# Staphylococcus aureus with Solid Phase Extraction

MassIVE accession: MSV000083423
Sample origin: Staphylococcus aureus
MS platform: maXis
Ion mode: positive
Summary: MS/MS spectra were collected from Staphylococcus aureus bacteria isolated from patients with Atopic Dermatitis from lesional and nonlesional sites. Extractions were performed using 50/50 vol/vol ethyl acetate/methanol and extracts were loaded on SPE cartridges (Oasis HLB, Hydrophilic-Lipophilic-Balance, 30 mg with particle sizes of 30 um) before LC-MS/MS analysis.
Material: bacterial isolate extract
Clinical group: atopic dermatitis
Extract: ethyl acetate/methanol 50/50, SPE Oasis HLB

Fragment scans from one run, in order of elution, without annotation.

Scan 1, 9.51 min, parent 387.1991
#1 m_z = 387.200; rel_int = 100
#2 m_z = 385.285; rel_int = 22
#3 m_z = 90.977; rel_int = 17
#4 m_z = 101.059; rel_int = 15
#5 m_z = 326.285; rel_int = 10
#6 m_z = 137.055; rel_int = 9
#7 m_z = 315.897; rel_int = 8
#8 m_z = 385.252; rel_int = 8
#9 m_z = 176.858; rel_int = 7
#10 m_z = 343.163; rel_int = 6

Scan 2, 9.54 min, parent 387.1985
#1 m_z = 387.195; rel_int = 100
#2 m_z = 385.220; rel_int = 47
#3 m_z = 385.296; rel_int = 38
#4 m_z = 341.205; rel_int = 23
#5 m_z = 271.119; rel_int = 22

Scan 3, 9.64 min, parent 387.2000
#1 m_z = 387.200; rel_int = 100
#2 m_z = 385.259; rel_int = 38
#3 m_z = 305.995; rel_int = 21
#4 m_z = 326.855; rel_int = 6
#5 m_z = 377.869; rel_int = 6

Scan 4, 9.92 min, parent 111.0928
#1 m_z = 111.092; rel_int = 100
#2 m_z = 100.949; rel_int = 16

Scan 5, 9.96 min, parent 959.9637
#1 m_z = 959.972; rel_int = 100
#2 m_z = 623.244; rel_int = 5
#3 m_z = 824.576; rel_int = 4
#4 m_z = 357.911; rel_int = 4
#5 m_z = 946.459; rel_int = 4
#6 m_z = 865.563; rel_int = 3
#7 m_z = 957.966; rel_int = 3
#8 m_z = 276.867; rel_int = 3
#9 m_z = 281.968; rel_int = 3
#10 m_z = 900.466; rel_int = 3
